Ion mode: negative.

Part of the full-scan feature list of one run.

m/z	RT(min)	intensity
501.919	0.71	2.1e2
288.933	0.72	5.6e2
500.915	0.72	3.3e2
274.956	0.72	2.8e2
502.913	0.72	2.6e2
532.869	0.72	1.7e2
630.871	0.72	1.6e2
503.911	0.72	1.5e2
304.915	0.72	1.4e2
646.847	0.72	1.1e2
387.939	0.72	1.1e2
616.894	0.72	9.4e1
614.893	0.72	9.2e1
760.825	0.72	8.4e1
860.830	0.72	6.8e1
747.841	0.72	6.7e1
520.885	0.72	6.2e1
402.912	0.73	3.7e2
516.893	0.73	3.5e2
114.986	0.73	3.3e2
174.954	0.73	3.0e2
418.890	0.73	1.4e2
746.849	0.73	1.1e2
744.849	0.73	1.0e2
116.986	0.73	7.4e1
730.868	0.73	6.4e1
728.876	0.73	6.1e1
273.957	0.74	2.8e2
115.989	0.74	6.6e1
159.977	0.75	1.1e2
158.975	0.76	8.5e2
326.898	0.77	6.6e2
410.859	0.77	5.3e2
548.761	0.78	9.6e2
464.799	0.78	9.2e2
632.722	0.78	6.9e2
716.682	0.78	6.7e2
800.644	0.78	6.6e2
884.606	0.78	4.8e2
802.645	0.78	4.7e2
550.760	0.78	4.2e2
718.682	0.78	3.9e2
298.879	0.78	3.6e2
886.609	0.78	3.6e2
466.801	0.78	3.2e2
1052.530	0.78	3.1e2
1222.449	0.78	2.8e2
1306.415	0.78	2.5e2
1136.492	0.78	2.4e2
1390.376	0.78	2.2e2
1220.459	0.78	2.2e2
720.675	0.78	1.2e2
1475.325	0.78	9.8e1
280.905	0.78	9.7e1
1472.337	0.78	9.3e1
784.668	0.78	7.7e1
465.808	0.78	7.5e1
296.878	0.79	1.4e3
380.840	0.79	9.9e2
212.919	0.79	5.1e2
112.984	0.79	1.4e2
297.888	0.79	8.1e1
1181.459	0.79	5.9e1
722.641	0.79	6.9e2
892.563	0.79	5.4e2
640.680	0.79	3.6e2
1060.480	0.79	2.9e2
128.956	0.80	2.7e3
386.798	0.80	5.2e2
130.957	0.80	2.7e2
388.796	0.80	1.8e2
129.963	0.80	7.3e1
760.829	0.80	6.6e1
333.058	0.81	1.6e2
792.614	0.81	1.1e2
424.986	0.81	1.0e2
874.571	0.81	8.7e1
508.947	0.81	7.5e1
187.994	0.82	7.0e2
173.101	0.82	6.0e2
257.064	0.82	3.7e2
131.081	0.82	1.6e2
104.032	0.83	7.5e2
131.044	0.83	6.6e2
114.019	0.83	6.3e1
145.057	0.84	1.3e3
127.048	0.84	2.4e2
162.936	0.85	2.7e3
208.055	0.85	3.0e2
245.041	0.85	2.4e2
364.840	0.85	3.3e2
164.936	0.85	1.9e2
336.819	0.85	1.0e2
437.774	0.85	1.0e2
146.045	0.86	1.3e2
165.038	0.88	7.5e1
135.028	0.90	6.2e1
603.002	0.91	1.4e2
126.907	0.91	6.3e1
316.737	0.92	2.0e2
